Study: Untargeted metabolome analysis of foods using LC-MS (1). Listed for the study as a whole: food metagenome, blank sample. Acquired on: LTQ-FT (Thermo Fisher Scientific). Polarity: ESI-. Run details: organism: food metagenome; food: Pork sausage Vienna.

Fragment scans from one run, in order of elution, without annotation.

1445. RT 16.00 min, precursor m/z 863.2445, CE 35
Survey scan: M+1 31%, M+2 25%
ProductMz  height
340.891    24
485.244    55
503.004    46
545.246    31
587.256    33
605.049    56
665.176    134
707.347    65
749.156    67
827.241    1000

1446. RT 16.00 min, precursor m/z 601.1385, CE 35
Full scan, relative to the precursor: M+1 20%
ProductMz  height
178.909    130
259.125    703
262.915    125
281.161    125
340.971    462
383.237    493
425.020    718
439.206    823
503.300    1000
541.083    252
554.841    140
563.109    136
564.962    189
583.113    454

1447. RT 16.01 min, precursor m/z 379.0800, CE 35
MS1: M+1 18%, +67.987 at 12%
ProductMz  height
143.047    33
160.959    348
162.008    47
179.018    178
217.148    88
221.190    29
262.961    71
267.126    30
280.919    146
341.156    1000
342.140    210
343.112    104
360.984    32

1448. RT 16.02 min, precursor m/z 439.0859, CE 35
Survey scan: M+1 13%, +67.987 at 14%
ProductMz  height
160.976    1000
178.999    732
258.980    348
262.861    377
277.091    616
328.235    381
341.165    610
365.125    554
371.027    342
378.996    563
395.174    324
403.179    272
420.688    303
421.301    316

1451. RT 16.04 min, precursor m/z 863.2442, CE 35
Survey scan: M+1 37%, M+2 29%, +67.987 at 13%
ProductMz  height
383.030    28
485.288    72
502.994    43
545.310    46
587.211    51
605.073    74
665.117    125
707.199    67
749.268    64
767.014    40
827.221    1000

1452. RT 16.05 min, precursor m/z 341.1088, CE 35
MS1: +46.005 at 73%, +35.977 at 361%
ProductMz  height
100.977    48
112.939    106
118.989    194
130.971    53
142.964    154
160.981    149
178.918    1000
225.110    122
229.005    37
250.894    37
272.945    100
280.993    50
283.131    90
305.144    111

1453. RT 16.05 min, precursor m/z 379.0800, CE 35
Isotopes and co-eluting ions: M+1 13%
ProductMz  height
142.952    34
161.031    382
179.014    174
179.920    33
217.134    64
221.087    53
258.923    41
262.955    64
267.018    33
280.944    86
341.133    1000
342.104    215
343.171    80
361.143    29

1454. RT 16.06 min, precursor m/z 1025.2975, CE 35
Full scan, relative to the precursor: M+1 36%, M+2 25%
ProductMz  height
485.222    409
486.156    96
487.209    90
647.190    139
665.148    211
707.297    112
767.134    213
827.013    391
829.175    205
869.268    123
911.113    101
913.088    125
989.273    1000
991.251    470

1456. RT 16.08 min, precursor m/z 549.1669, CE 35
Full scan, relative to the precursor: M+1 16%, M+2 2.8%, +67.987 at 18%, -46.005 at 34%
ProductMz  height
341.031    147
369.205    23
443.007    104
503.153    1000

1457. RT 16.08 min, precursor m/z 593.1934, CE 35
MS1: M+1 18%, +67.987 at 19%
ProductMz  height
178.885    24
280.862    62
340.995    270
383.276    42
424.963    135
443.003    89
473.061    29
503.225    1000
532.914    21
556.834    22

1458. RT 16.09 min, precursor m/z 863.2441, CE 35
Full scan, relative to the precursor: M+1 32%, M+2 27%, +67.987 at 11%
ProductMz  height
383.195    25
485.214    53
502.988    45
545.296    66
587.126    62
604.996    90
665.074    149
707.262    114
749.271    70
766.833    22
827.216    1000

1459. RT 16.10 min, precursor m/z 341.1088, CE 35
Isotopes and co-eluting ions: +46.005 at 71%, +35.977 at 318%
ProductMz  height
113.001    173
118.902    165
142.891    208
149.073    42
161.041    192
178.890    1000
220.854    53
224.992    95
228.996    50
251.018    84
273.030    75
283.075    137
305.148    175
323.007    43

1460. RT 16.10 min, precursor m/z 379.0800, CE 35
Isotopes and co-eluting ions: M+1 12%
ProductMz  height
143.006    46
160.954    458
162.112    44
178.937    189
180.038    23
217.099    100
221.092    29
262.990    98
280.828    80
281.895    34
341.103    1000
342.119    281
343.121    119
360.866    46

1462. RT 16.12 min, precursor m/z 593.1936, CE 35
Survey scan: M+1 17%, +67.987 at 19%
ProductMz  height
178.977    33
221.034    23
280.912    56
341.013    275
383.203    42
424.996    82
442.945    163
503.149    1000
557.086    50

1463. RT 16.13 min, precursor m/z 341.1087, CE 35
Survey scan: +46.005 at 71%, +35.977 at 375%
ProductMz  height
101.018    45
112.855    171
118.941    142
143.040    173
148.889    60
161.000    180
178.977    1000
225.135    157
251.025    68
272.821    40
280.989    65
283.031    109
305.095    132
322.995    40

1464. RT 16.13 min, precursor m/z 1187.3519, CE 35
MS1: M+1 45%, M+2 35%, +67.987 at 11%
ProductMz  height
586.938    73
665.127    263
707.495    55
827.138    264
869.278    92
911.080    283
928.992    101
989.094    372
990.603    42
1024.776   44
1031.356   238
1073.170   78
1149.587   42
1151.127   1000

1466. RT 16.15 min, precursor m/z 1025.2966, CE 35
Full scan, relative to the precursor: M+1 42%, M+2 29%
ProductMz  height
383.113    66
485.176    264
647.267    193
665.167    139
707.311    74
748.953    89
751.088    71
767.284    88
827.161    427
829.125    191
869.381    72
989.259    1000
990.282    257
991.178    301

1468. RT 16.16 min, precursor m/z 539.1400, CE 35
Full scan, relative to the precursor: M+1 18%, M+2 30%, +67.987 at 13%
ProductMz  height
160.966    170
179.024    92
197.050    35
221.003    54
262.930    29
281.086    56
340.930    164
383.276    142
425.101    250
442.363    24
443.056    107
503.202    1000

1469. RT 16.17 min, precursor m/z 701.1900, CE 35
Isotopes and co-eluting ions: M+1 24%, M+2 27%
ProductMz  height
323.089    21
341.136    117
358.985    27
383.268    139
425.143    129
443.044    242
502.953    212
545.236    308
587.217    339
605.119    159
665.216    1000

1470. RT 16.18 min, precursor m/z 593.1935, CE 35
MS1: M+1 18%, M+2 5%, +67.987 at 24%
ProductMz  height
179.018    26
221.089    21
251.122    28
281.219    32
341.063    338
383.251    86
425.030    96
442.838    154
473.161    28
503.155    1000
557.154    57

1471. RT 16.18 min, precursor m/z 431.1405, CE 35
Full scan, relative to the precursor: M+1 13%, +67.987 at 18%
ProductMz  height
142.956    21
161.006    216
178.963    74
262.951    34
280.907    46
311.004    24
341.204    1000

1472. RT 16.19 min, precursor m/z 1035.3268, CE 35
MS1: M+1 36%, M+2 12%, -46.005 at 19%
ProductMz  height
369.380    238
828.223    310
873.418    159
899.550    549
901.822    281
926.808    339
945.112    1000
1005.563   541

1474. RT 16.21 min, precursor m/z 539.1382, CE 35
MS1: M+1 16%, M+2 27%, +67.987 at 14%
ProductMz  height
161.046    175
179.064    60
196.902    37
221.159    51
262.893    45
280.862    94
340.982    235
383.201    152
425.114    277
442.930    127
485.028    21
503.274    1000

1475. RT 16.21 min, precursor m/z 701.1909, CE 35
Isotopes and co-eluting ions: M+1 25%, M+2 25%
ProductMz  height
280.818    23
340.977    124
383.196    93
424.973    97
442.976    150
502.845    102
545.229    277
587.274    291
605.032    137
665.204    1000

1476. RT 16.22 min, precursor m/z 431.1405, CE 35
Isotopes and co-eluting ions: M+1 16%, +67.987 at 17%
ProductMz  height
160.982    158
179.050    96
262.890    51
280.922    61
341.124    1000
363.046    25
385.039    22

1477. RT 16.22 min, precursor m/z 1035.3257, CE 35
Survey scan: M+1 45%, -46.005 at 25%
ProductMz  height
351.273    397
369.233    891
899.233    904
915.268    1000
967.046    177
996.792    362
999.224    293

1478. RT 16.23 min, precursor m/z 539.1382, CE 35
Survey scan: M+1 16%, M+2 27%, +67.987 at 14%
ProductMz  height
161.018    285
179.133    71
221.036    62
280.883    83
340.837    241
342.017    82
383.258    175
425.077    321
426.099    148
443.088    121
443.973    86
503.188    1000
504.250    724
505.315    178

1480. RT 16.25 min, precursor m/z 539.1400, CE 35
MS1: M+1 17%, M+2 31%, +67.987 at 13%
ProductMz  height
160.978    158
178.969    79
196.898    38
221.029    70
263.086    26
280.866    89
341.089    186
377.202    20
383.244    126
424.496    52
425.164    304
442.953    139
503.314    1000

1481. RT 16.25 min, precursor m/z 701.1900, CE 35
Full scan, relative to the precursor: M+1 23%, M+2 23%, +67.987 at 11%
ProductMz  height
280.825    31
341.073    136
383.141    152
425.130    129
442.911    151
503.057    131
545.332    325
587.144    320
605.037    116
665.209    1000

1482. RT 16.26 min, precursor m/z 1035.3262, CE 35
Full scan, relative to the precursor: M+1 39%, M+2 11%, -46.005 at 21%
ProductMz  height
999.171    108
1016.621   1000
